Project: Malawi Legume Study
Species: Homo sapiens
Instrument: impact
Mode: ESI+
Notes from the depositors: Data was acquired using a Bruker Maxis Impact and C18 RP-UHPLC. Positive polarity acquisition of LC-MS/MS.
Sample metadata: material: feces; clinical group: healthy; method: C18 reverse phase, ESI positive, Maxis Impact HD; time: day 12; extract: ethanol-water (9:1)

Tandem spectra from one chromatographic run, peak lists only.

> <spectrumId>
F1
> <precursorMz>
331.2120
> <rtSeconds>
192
#Ion m/z	INTENSITY %
331.2070	100
149.0662	29
329.1982	21
150.0652	15
314.1792	10
86.0972	10
261.2304	9
81.0727	9
244.9811	8
289.1126	8
225.1033	8
321.1559	8
166.0280	7
173.1007	7
210.0872	7
312.0747	7
127.0354	6
268.1036	6
314.2138	6
251.1341	6
258.9325	6
299.1165	6

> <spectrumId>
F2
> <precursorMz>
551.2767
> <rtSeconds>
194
#Ion m/z	INTENSITY %
551.2758	100
206.1169	33
191.0721	28
275.1772	27
207.1210	17
312.1543	12
526.8937	11
233.0848	11
549.2511	10
476.8913	10
444.0165	10
468.7215	10
276.1945	9
337.1060	9
430.2184	9
143.0782	9
401.0590	9
373.1587	9
452.3720	9
379.4217	8
478.6591	8
521.1238	8

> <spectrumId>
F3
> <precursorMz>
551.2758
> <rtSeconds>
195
#Ion m/z	INTENSITY %
551.2767	100
206.1182	47
275.1793	27
191.0696	21
276.1685	9
315.1164	8
465.8140	7
180.1042	6
498.1618	6
145.0575	6
547.5782	6
335.1226	6
375.1110	6
235.1526	6
522.5233	6
549.6285	6
146.1144	6
409.0514	6
532.2065	6
456.2751	5
179.0745	5
351.0814	5

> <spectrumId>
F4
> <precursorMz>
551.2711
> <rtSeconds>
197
#Ion m/z	INTENSITY %
551.2733	100
206.1184	48
275.1770	33
191.0702	14
133.0649	12
207.1216	9
276.1806	8
149.0577	7
311.1288	6
210.1149	6
210.0796	5
535.2476	5
478.0065	5
459.6641	5
206.0667	5
549.2606	4
282.0306	4
504.9346	4
137.0074	4
147.0519	4
174.1409	4
414.2111	4

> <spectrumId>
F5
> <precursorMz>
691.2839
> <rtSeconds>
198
#Ion m/z	INTENSITY %
691.2845	100
689.2489	13
686.1868	12
247.0881	11
689.3028	11
344.1356	11
470.7143	11
335.1057	10
532.1734	10
609.8976	10
404.0836	9
503.0479	9
325.1847	9
129.0983	9
221.0954	9
228.0706	9
407.1089	9
465.1942	9
513.2637	9
689.0751	9
307.1270	8
178.0583	8

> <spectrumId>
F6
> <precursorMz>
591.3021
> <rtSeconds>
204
#Ion m/z	INTENSITY %
343.1661	100
589.3190	10
344.1721	10
164.0825	9
368.2358	9
467.2522	9
467.5461	9
476.0486	9
502.2195	9
460.7204	8
488.7175	8
215.9909	8
527.0569	8
589.7145	8
216.9053	7
108.0510	7
204.9370	7
215.1441	7
487.5619	7
538.6150	7
85.0302	7
292.0994	7

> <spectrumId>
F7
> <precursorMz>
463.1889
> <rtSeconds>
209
#Ion m/z	INTENSITY %
463.1856	100
178.9423	15
213.0783	13
371.1845	11
426.4690	11
189.1448	11
320.3958	11
346.9798	11
432.1804	11
268.9709	10
272.2121	10
81.0367	10
323.1295	10
249.9108	9
340.0413	9
350.9705	9
357.2442	9
359.2484	9
369.8804	9
388.1953	9
137.0627	9
200.1087	9

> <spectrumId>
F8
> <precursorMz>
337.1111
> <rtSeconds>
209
#Ion m/z	INTENSITY %
248.0214	100
257.0001	96
297.0860	78
324.1317	71
224.0410	67
244.1319	64
254.9962	64
166.0634	62
257.0511	62
305.0037	60
184.0256	58
239.1242	58
315.1049	56
297.3630	53
318.3470	51
335.1874	51
133.0840	49
237.0655	49
273.0948	49
311.0823	49
214.8749	47
260.9057	47

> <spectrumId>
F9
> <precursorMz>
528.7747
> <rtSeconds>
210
#Ion m/z	INTENSITY %
528.7712	100
285.0621	11
325.1247	9
282.1944	9
325.1484	9
521.2386	8
163.0129	8
302.8159	8
99.0788	8
403.0163	8
416.2900	8
508.3814	8
86.0942	7
167.0761	7
258.1111	7
141.0705	7
205.1651	7
219.1116	7
327.0070	7
415.7467	7
147.0453	6
354.8914	6

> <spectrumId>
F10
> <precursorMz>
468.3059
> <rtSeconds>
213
#Ion m/z	INTENSITY %
468.3083	100
394.1728	15
156.0773	12
293.1154	10
466.7030	10
249.0290	10
181.1123	9
246.2069	9
465.4966	8
422.2505	8
336.8318	8
147.9848	7
185.0314	7
289.1493	7
371.7961	7
264.0576	7
364.1510	7
95.0587	7
466.6632	7
165.0570	6
209.1329	6
361.2323	6

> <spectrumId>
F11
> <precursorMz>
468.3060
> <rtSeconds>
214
#Ion m/z	INTENSITY %
468.3072	100
156.0720	12
110.0705	11
111.0767	11
141.0795	9
466.2964	8
423.1550	8
279.8692	8
386.0977	8
313.2366	7
255.9424	7
424.3176	7
309.1948	7
331.2212	7
411.0406	6
178.9776	6
346.0960	6
386.1826	6
179.0055	6
255.1109	6
389.0261	6
99.0814	6

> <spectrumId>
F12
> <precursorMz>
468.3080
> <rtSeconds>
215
#Ion m/z	INTENSITY %
468.3063	100
156.0780	34
285.1683	12
136.0081	11
422.2944	11
217.1611	10
364.1842	9
399.1632	9
466.2905	8
466.1842	8
343.1374	8
359.1188	8
450.2919	8
327.1956	8
155.1057	8
304.1246	8
210.1149	7
296.0513	7
170.1240	7
206.0825	7
373.9990	7
405.0577	7

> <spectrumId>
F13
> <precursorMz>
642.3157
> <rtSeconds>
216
#Ion m/z	INTENSITY %
642.3150	100
261.1146	9
532.2463	8
328.0146	8
282.9107	7
449.2139	7
509.9893	7
110.0708	7
292.1754	7
334.0659	7
369.0892	7
109.0990	7
356.1958	7
410.2552	7
469.1631	7
628.2702	6
419.5130	6
146.1053	6
302.1270	6
428.9457	6
432.3915	6
463.1651	6

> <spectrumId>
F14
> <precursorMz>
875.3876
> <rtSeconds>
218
#Ion m/z	INTENSITY %
875.3846	100
325.1006	10
597.2147	8
459.1935	7
567.2117	7
447.2643	6
463.1811	6
609.7523	6
208.0630	5
672.6390	5
489.2761	5
638.0598	5
256.0940	5
257.2274	5
331.0690	5
639.1420	5
681.2891	5
509.1470	5
574.1671	5
694.1067	5
849.4642	5
214.0841	4

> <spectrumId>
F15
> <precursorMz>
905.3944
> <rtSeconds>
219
#Ion m/z	INTENSITY %
905.3964	100
901.4217	4
902.4482	3
462.1726	3
263.1389	3
591.2642	3
885.4225	3
408.1559	2
561.2357	2
612.2103	2
837.5758	2
489.2025	2
597.2211	2
723.4861	2
767.3101	2
308.0812	2
611.2258	2
93.0528	2
303.6840	2
622.4240	2
902.4150	2
753.5499	2

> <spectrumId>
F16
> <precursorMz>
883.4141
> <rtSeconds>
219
#Ion m/z	INTENSITY %
323.0932	100
883.4143	76
439.1894	72
617.2547	45
422.1654	29
201.0574	28
324.0967	25
618.2570	21
298.1042	17
291.0674	16
589.2540	13
292.0721	11
256.0663	10
315.1327	10
202.0588	10
440.1920	10
493.1983	9
250.1523	8
264.0832	7
422.2894	7
764.8854	7
137.0613	7

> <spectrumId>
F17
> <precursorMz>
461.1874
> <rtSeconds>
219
#Ion m/z	INTENSITY %
461.1830	100
395.0467	6
373.1579	6
265.1568	6
397.1127	6
364.1373	6
453.6898	5
163.1240	5
250.1430	5
293.0996	5
337.1166	5
384.1542	5
83.0229	5
215.0572	5
368.3545	5
422.9678	5
187.0780	4
399.0733	4
192.0185	4
262.0853	4
275.0871	4
275.2080	4

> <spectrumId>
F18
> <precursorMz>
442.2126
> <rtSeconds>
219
#Ion m/z	INTENSITY %
137.0606	100
267.1681	90
323.0909	45
250.1444	40
138.0641	23
439.1911	18
201.0567	16
422.1596	15
237.0865	13
282.0887	9
220.0978	9
265.0756	9
274.1548	9
251.1515	8
118.0713	8
219.0735	8
293.1599	8
296.1019	8
324.1002	8
298.1084	7
179.0692	7
201.0367	7

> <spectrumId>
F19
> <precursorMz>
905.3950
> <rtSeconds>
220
#Ion m/z	INTENSITY %
905.3958	100
903.3843	3
597.2320	2
889.3546	2
489.1964	2
902.3753	2
271.1252	2
767.3227	2
560.2134	2
669.2654	2
891.3650	2
661.5554	2
739.2767	2
434.9355	1
297.0857	1
509.9673	1
612.2403	1
646.4221	1
768.0833	1
288.1577	1
490.2159	1
645.2999	1

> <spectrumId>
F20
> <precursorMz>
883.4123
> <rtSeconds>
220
#Ion m/z	INTENSITY %
323.0917	100
883.4111	72
617.2495	69
324.0960	27
256.0654	26
291.0638	26
618.2570	25
439.1873	23
440.1910	19
201.0560	15
422.1620	15
292.0693	15
589.2626	14
250.1463	13
315.1359	11
493.1955	11
590.2628	9
298.1101	8
265.0856	8
619.2606	8
185.1293	7
280.0788	6

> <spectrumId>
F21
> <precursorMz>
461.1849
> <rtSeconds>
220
#Ion m/z	INTENSITY %
461.1845	100
137.0594	16
160.9901	16
130.0475	11
438.6828	10
163.9861	9
364.1486	9
436.1992	8
446.0838	8
323.1084	8
91.0439	7
431.1793	7
175.0613	7
177.0717	7
252.0717	7
450.1235	7
287.1227	7
393.6672	6
433.6696	6
281.0815	6
301.0985	6
423.1567	6

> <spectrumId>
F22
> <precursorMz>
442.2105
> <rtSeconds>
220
#Ion m/z	INTENSITY %
137.0600	100
267.1698	83
250.1437	50
439.1819	39
323.0918	38
422.1634	26
324.1005	23
201.0579	22
138.0638	15
319.0702	14
440.2063	13
287.1674	13
268.1503	12
248.0492	12
291.0690	11
179.0706	10
204.9536	10
237.0528	10
248.9477	10
150.1104	10
136.9320	10
324.1470	9

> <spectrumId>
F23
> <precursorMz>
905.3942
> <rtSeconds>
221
#Ion m/z	INTENSITY %
905.3892	100
903.3734	10
597.2355	5
619.1360	5
591.2558	4
621.2935	4
655.0601	4
264.8552	4
502.0513	4
883.3997	4
740.3113	4
441.2015	4
767.3195	4
902.8848	4
699.6213	4
489.1968	4
544.1977	4
759.0229	3
351.0828	3
506.1295	3
619.5170	3
901.4117	3

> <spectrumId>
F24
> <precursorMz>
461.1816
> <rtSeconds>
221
#Ion m/z	INTENSITY %
461.1851	100
130.0491	26
288.1452	14
300.0754	13
215.0235	12
195.0577	11
325.1401	10
372.1321	10
286.0472	10
364.1432	10
117.9452	10
399.0822	10
452.6949	9
459.1223	9
363.1402	9
365.1370	9
386.1165	8
392.1498	8
90.0600	8
211.9846	8
247.0690	8
324.1462	8

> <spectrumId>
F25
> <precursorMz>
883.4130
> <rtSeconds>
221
#Ion m/z	INTENSITY %
323.0923	100
617.2460	72
439.1871	56
883.4196	49
422.1579	34
315.1298	29
324.0986	23
437.1719	22
250.1449	21
256.0537	17
291.0651	17
292.0743	17
137.0529	16
881.3556	15
325.0947	14
438.1687	14
389.1319	14
618.2530	13
589.2544	13
742.8207	13
240.0972	12
572.0181	12

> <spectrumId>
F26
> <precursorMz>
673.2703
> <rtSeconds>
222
#Ion m/z	INTENSITY %
673.2797	100
567.2224	14
389.0518	13
461.6828	12
532.5899	12
345.1616	11
479.1831	11
461.1826	11
470.1117	11
486.4944	11
610.0850	10
299.0887	10
569.4464	10
595.8054	10
196.0649	10
387.1220	10
480.1145	10
588.8790	10
284.0776	9
474.6780	9
543.2161	9
111.1160	9

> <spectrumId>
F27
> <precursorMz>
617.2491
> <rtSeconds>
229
#Ion m/z	INTENSITY %
617.2508	100
245.9406	39
477.9953	39
540.0081	37
247.9347	27
393.9697	24
201.0586	21
558.0104	20
212.9155	19
256.0620	16
439.1890	15
243.9394	14
373.9640	12
298.1132	12
315.1436	12
331.9529	12
246.9164	11
351.9552	11
272.9376	10
475.9975	10
415.9778	10
137.0584	9

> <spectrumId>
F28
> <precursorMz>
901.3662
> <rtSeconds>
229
#Ion m/z	INTENSITY %
901.3613	100
608.1575	10
353.1031	9
584.7303	8
699.6081	8
574.0819	8
362.9768	7
672.2140	7
765.0873	7
438.4881	7
264.8577	7
472.2135	7
616.8021	7
792.3938	7
899.1166	6
475.3174	6
572.1774	6
263.0483	6
661.2055	6
714.5031	6
899.4337	6
549.6443	6

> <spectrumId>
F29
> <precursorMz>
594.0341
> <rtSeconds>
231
#Ion m/z	INTENSITY %
343.1669	100
591.3182	41
344.1688	29
592.3184	26
345.1744	8
468.2463	5
467.2263	4

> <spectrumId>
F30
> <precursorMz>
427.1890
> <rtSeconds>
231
#Ion m/z	INTENSITY %
427.1849	100
303.1107	84
302.1031	53
304.1189	25
305.1231	13
154.0672	12
164.0738	12
228.1174	12
91.0516	11
174.0566	11
413.5023	10
158.0943	10
327.2108	10
265.0555	10
279.1256	10
373.0465	10
117.0893	9
190.0827	9
407.0622	9
120.0811	9
159.1193	9
179.0945	9

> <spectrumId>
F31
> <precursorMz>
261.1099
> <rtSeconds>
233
#Ion m/z	INTENSITY %
261.1130	100
254.1636	10
204.1340	9
189.0824	8
238.0927	8
98.1011	7
220.0229	6
169.1441	6
177.0441	6
177.0286	5
216.9858	5
255.9489	5
220.9585	5
239.1128	5
217.0898	5
84.0820	4
132.0931	4
169.0157	4
219.0956	4
221.9778	4
253.0510	4

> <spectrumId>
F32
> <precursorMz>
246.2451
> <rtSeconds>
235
#Ion m/z	INTENSITY %
246.2455	100
85.0259	12
174.9947	11
137.0305	11
168.0809	10
208.0871	8
220.0675	8
140.0542	8
223.0872	8
233.9808	8
88.0750	8
215.0872	8
241.0610	7
162.1142	6
178.0794	6
151.1108	5
205.1365	5

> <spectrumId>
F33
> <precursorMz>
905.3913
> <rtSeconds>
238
#Ion m/z	INTENSITY %
905.4011	100
614.2537	8
432.2771	7
431.2713	7
639.2242	7
512.2040	6
903.3593	6
613.2429	6
875.3574	6
902.3738	5
289.1496	5
507.7544	5
597.2196	5
569.0829	5
629.1082	5
699.3134	5
240.1870	4
512.9500	4
757.0101	4
506.1868	4
652.2307	4
690.1531	4

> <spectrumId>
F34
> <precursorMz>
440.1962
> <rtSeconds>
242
#Ion m/z	INTENSITY %
177.0564	100
145.0306	29
351.0886	27
343.1627	14
137.0573	14
428.9693	13
267.1832	12
290.0582	11
395.1976	11
98.0609	11
287.8151	11
306.0492	11
422.3167	11
117.0350	10
309.0638	10
378.9266	10
403.0668	10
403.1733	10
241.1290	9
299.2047	9
297.1205	9
356.9477	9

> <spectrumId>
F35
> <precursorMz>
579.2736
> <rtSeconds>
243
#Ion m/z	INTENSITY %
454.1872	100
291.1826	23
166.0882	23
271.0934	21
180.1044	20
303.1705	19
436.1791	17
224.0512	16
289.1053	16
540.4766	16
133.0818	15
524.5203	14
437.1743	14
313.0331	14
567.1660	13
151.0430	13
524.2134	12
272.1033	12
336.1811	12
456.1920	12
352.7508	11
392.0743	11

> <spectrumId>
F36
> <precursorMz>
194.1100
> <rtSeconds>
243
#Ion m/z	INTENSITY %
135.0434	100
184.0951	27
135.0831	23
81.0712	18
151.1120	16
152.9507	15
170.9741	15

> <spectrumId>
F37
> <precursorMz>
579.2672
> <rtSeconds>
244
#Ion m/z	INTENSITY %
454.1876	100
166.0868	42
289.1045	37
271.0958	35
151.0396	32
291.1679	20
214.2653	19
163.0457	17
139.0410	15
304.1161	15
530.1204	15
185.1346	13
577.3397	13
290.1135	12
316.1235	12
391.7346	12
455.1917	12
521.9616	11
202.0910	11
105.0666	10
437.1804	10
441.0180	10

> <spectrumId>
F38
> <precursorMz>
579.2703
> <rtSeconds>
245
#Ion m/z	INTENSITY %
454.1848	100
291.1721	42
289.1063	30
455.1895	28
436.1722	27
166.0859	25
577.3371	23
151.0434	20
304.1730	17
303.1688	16
478.5484	13
316.1143	12
358.6569	11
228.0995	10
271.0970	10
389.7923	10
133.0678	10
291.1116	10
389.0598	10
253.0679	9
468.4283	9
541.2570	9

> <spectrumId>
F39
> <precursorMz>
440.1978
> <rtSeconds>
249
#Ion m/z	INTENSITY %
177.0563	100
145.0310	41
351.0831	22
308.0700	21
325.1108	19
177.0241	15
178.0602	14
117.0278	12
149.0613	12
125.0832	9
177.1142	7
337.1862	6
396.4402	6
171.1150	6
335.8234	5
353.0948	5
311.0927	5
146.0318	5
311.2366	5
187.0385	5
204.1444	5
387.1357	5

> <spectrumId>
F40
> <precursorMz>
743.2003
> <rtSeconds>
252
#Ion m/z	INTENSITY %
177.1129	100
133.0874	64
221.1352	36
89.0606	28
102.0663	25
234.1478	20
254.1513	20
155.1007	18
315.1932	18
168.1092	18
317.8714	17
637.9706	15
265.1447	15
531.3434	15
168.1248	15
353.7079	15
538.6456	15
117.0938	14
463.2584	14
164.1015	13
199.1264	13
482.2701	13

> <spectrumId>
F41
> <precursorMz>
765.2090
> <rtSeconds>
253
#Ion m/z	INTENSITY %
133.0864	100
177.1110	89
89.0594	57
124.0811	46
265.1654	32
243.1505	29
221.1355	24
199.1261	21
155.0926	21
201.1128	21
188.1004	19
102.0631	18
320.1893	18
300.8290	18
283.1694	15
338.1927	15
263.1477	14
422.0359	14
447.2322	13
687.3784	13
309.1742	13
402.1984	13

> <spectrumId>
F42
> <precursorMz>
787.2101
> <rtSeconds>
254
#Ion m/z	INTENSITY %
133.0865	100
177.1134	60
124.0807	42
89.0631	35
221.1363	22
102.0681	18
146.0972	18
243.1533	17
785.6855	16
144.0783	16
581.4620	14
168.1054	13
784.9651	12
539.7176	12
139.0521	11
547.1528	11
175.0973	11
384.0744	11
604.8484	11
265.1670	10
87.0404	10
186.1186	10

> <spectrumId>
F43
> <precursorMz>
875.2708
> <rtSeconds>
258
#Ion m/z	INTENSITY %
133.0823	100
177.1084	79
89.0582	66
87.0416	42
199.1251	40
265.1555	34
117.0912	30
243.1528	29
868.4436	24
124.0811	23
234.1432	23
221.1398	21
174.0730	21
190.1180	17
102.0662	17
869.7722	15
722.2146	14
161.1174	13
257.1370	13
353.2025	13
239.1133	13
401.0142	13

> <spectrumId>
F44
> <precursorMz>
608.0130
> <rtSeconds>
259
#Ion m/z	INTENSITY %
133.0854	100
89.0589	83
177.1118	51
166.0896	35
124.0794	29
188.1017	23
146.0935	23
605.9977	19
144.0773	17
232.1271	17
210.1152	17
80.0540	16
221.1377	16
87.0427	15
168.1063	15
221.1196	14
605.8400	14
155.0986	14
254.1433	14
102.0682	12
309.1815	11
279.8166	11

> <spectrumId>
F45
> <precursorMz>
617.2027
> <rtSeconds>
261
#Ion m/z	INTENSITY %
133.0845	100
89.0583	80
177.1105	63
124.0792	50
102.0665	29
221.1353	28
80.0535	23
146.0935	23
155.0976	21
168.1059	19
87.0427	17
199.1241	16
188.1024	14
166.0885	14
265.1638	12
144.0757	11
210.1141	10
117.0879	10
190.1193	7
243.1496	7
175.0947	7
131.0669	6

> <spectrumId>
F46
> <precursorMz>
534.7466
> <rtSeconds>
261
#Ion m/z	INTENSITY %
89.0580	100
133.0844	100
102.0659	50
80.0534	44
177.1093	36
124.0788	32
155.0995	17
166.0861	17
188.1047	16
146.0892	15
221.1349	13
134.0895	11
144.0733	10
137.0612	10
168.1064	9
175.0919	9
107.0681	8
393.2033	8
243.1525	7
131.0674	6
161.1235	6
90.0597	6

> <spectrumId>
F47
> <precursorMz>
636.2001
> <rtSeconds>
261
#Ion m/z	INTENSITY %
133.0846	100
89.0589	86
177.1102	63
102.0662	50
124.0788	40
146.0927	35
155.0982	29
221.1361	25
87.0424	24
199.1235	23
168.1061	21
265.1623	17
80.0529	16
166.0870	13
190.1149	13
117.0872	11
178.1146	9
175.0937	9
243.1492	9
113.0578	6
144.0750	6
232.1272	6

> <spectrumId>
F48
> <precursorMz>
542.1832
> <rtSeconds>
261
#Ion m/z	INTENSITY %
133.0845	100
89.0584	71
177.1117	48
124.0791	43
146.0920	25
199.1232	25
102.0664	25
80.0522	21
144.0766	18
168.1065	16
87.0420	16
221.1365	16
210.1162	13
155.1013	13
117.0904	12
166.0859	11
175.0909	11
207.0513	9
134.0843	7
437.2366	6
174.0662	6
188.1015	6

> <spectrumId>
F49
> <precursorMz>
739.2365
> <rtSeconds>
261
#Ion m/z	INTENSITY %
177.1119	100
133.0836	78
89.0598	66
221.1378	50
265.1657	45
102.0681	33
124.0786	31
199.1257	30
146.0925	24
190.1158	21
243.1490	21
117.0909	19
309.1903	18
87.0426	15
155.0972	14
210.1213	14
186.1145	13
219.8050	13
327.2056	13
131.0686	12
465.1414	12
168.1087	12

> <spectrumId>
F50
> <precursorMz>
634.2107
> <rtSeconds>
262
#Ion m/z	INTENSITY %
133.0843	100
89.0584	79
177.1106	66
124.0795	47
146.0915	40
221.1353	29
102.0665	23
155.0991	22
87.0427	21
80.0533	18
199.1240	17
188.1014	15
168.1069	14
243.1479	14
190.1198	12
117.0887	12
166.0886	11
265.1628	10
134.0882	8
131.0686	8
175.0931	7
232.1242	7

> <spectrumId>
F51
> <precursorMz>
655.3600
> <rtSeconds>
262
#Ion m/z	INTENSITY %
89.0581	100
133.0840	95
177.1123	87
102.0659	66
124.0793	64
188.1016	41
221.1351	40
87.0432	31
166.0894	30
155.0985	27
146.0901	26
199.1224	25
144.0772	22
80.0519	20
243.1497	18
117.0906	15
265.1537	13
134.0896	10
254.1405	10
178.1125	10
309.1828	9
168.1054	9

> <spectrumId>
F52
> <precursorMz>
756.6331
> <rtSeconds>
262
#Ion m/z	INTENSITY %
177.1112	100
133.0866	93
89.0589	80
221.1356	36
102.0687	27
199.1261	24
124.0794	23
80.0563	21
309.1912	19
265.1596	19
588.5730	17
178.1143	14
219.9702	13
146.0948	13
87.0404	12
431.2441	12
591.5975	12
266.8247	11
134.0850	11
207.0548	11
358.9533	11
591.7136	11

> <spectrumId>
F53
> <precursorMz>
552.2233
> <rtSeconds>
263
#Ion m/z	INTENSITY %
133.0838	100
89.0579	89
529.2055	88
177.1103	63
124.0786	45
102.0657	43
155.0994	35
146.0924	30
530.2109	27
221.1333	27
413.2324	25
87.0426	19
168.1069	17
414.2318	15
431.2457	15
188.1031	14
80.0521	13
144.0740	12
117.0877	12
166.0882	12
493.1876	10
511.1984	10

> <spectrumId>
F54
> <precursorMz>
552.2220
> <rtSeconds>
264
#Ion m/z	INTENSITY %
529.2069	100
89.0584	64
133.0834	60
102.0665	56
511.1964	44
124.0792	41
530.2104	31
413.2312	26
177.1115	21
146.0901	20
221.1355	19
155.0970	18
87.0415	17
493.1944	16
80.0552	16
395.2238	15
117.0886	14
431.2512	13
531.2126	13
199.1264	12
414.2371	12
144.0769	12

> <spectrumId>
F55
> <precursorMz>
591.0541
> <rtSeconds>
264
#Ion m/z	INTENSITY %
133.0843	100
89.0575	61
177.1087	58
124.0802	52
102.0665	40
343.1620	35
146.0945	31
221.1404	24
80.0515	15
589.3022	14
155.0969	14
131.0681	12
199.1230	12
243.1493	12
117.0895	11
395.2132	9
87.0433	9
305.1541	9
188.1052	8
232.1268	8
144.0763	8
168.1040	8

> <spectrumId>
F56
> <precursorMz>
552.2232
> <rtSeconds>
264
#Ion m/z	INTENSITY %
529.2054	100
413.2296	34
530.2126	29
133.0834	23
511.1964	15
531.2083	15
493.1862	14
395.2202	13
431.2439	13
89.0580	13
124.0783	10
177.1153	6
155.0979	6
188.0996	6
552.2239	6
512.1982	5
547.2061	5
403.1061	4
532.2081	4
144.0773	4
494.1881	4
525.5631	4

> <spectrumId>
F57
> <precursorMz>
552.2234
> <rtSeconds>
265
#Ion m/z	INTENSITY %
529.2073	100
530.2120	42
511.1951	36
413.2309	36
395.2209	27
493.1827	23
89.0589	20
133.0848	18
431.2376	14
512.2031	14
177.1044	10
531.2090	8
155.0988	8
547.2065	8
102.0679	8
188.1012	7
414.2368	7
494.1890	7
267.0877	6
432.2512	6
513.1923	6
529.1152	5

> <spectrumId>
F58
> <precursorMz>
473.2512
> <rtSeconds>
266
#Ion m/z	INTENSITY %
357.2725	100
358.2719	20
431.2737	20
414.3334	18
298.1113	13
385.3215	11
121.1049	10
161.1280	10
133.1005	10
147.1147	10
163.1432	9
275.1972	9
359.2712	9
154.1194	8
376.2840	8
432.9907	8
137.0903	7
211.0499	7
375.3074	7
404.0683	7
87.0172	7
101.0604	7

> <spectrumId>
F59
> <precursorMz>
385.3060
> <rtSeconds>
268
#Ion m/z	INTENSITY %
385.3080	100
349.2857	18
129.0952	14
255.2013	12
133.0981	12
225.1652	12
159.1143	12
173.0459	12
199.1499	12
310.7450	12
97.0995	11
227.1647	11
378.2293	10
321.2292	10
343.1733	10
175.1479	10
348.0912	10
146.0910	9
109.1024	9
167.0791	8
174.9430	8
302.1655	8

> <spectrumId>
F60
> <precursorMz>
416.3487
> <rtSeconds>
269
#Ion m/z	INTENSITY %
416.3480	100
273.2183	15
161.1283	12
398.3414	11
216.0988	7
219.0504	6
149.0219	5
400.6712	5
173.1336	5
358.2918	5
177.0206	4
323.2669	4
255.1464	4
393.0619	4
289.1368	4
355.2181	4
353.2130	4
375.2360	4
202.0866	4
219.9870	4
227.0963	4
328.0801	4

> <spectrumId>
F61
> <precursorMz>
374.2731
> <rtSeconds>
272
#Ion m/z	INTENSITY %
355.2591	100
356.2620	31
374.2748	13
239.1779	12
245.1514	11
199.1452	7
145.1011	6
147.1143	6
337.2507	6
119.0838	6
159.1147	6
213.1617	5
227.1824	5
254.2010	5
247.1667	4

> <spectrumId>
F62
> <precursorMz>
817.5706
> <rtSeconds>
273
#Ion m/z	INTENSITY %
355.2588	100
373.2697	62
356.2629	27
817.5723	21
374.2720	16
799.5560	6
337.2492	5
245.1522	4

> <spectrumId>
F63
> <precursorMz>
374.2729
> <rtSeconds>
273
#Ion m/z	INTENSITY %
355.2593	100
356.2628	29
239.1777	11
374.2719	9
245.1515	8
213.1609	7
145.0994	7
199.1470	7
254.1997	6
159.1146	5
337.2490	5
227.1772	5
273.1820	4
185.1306	4
357.2664	4
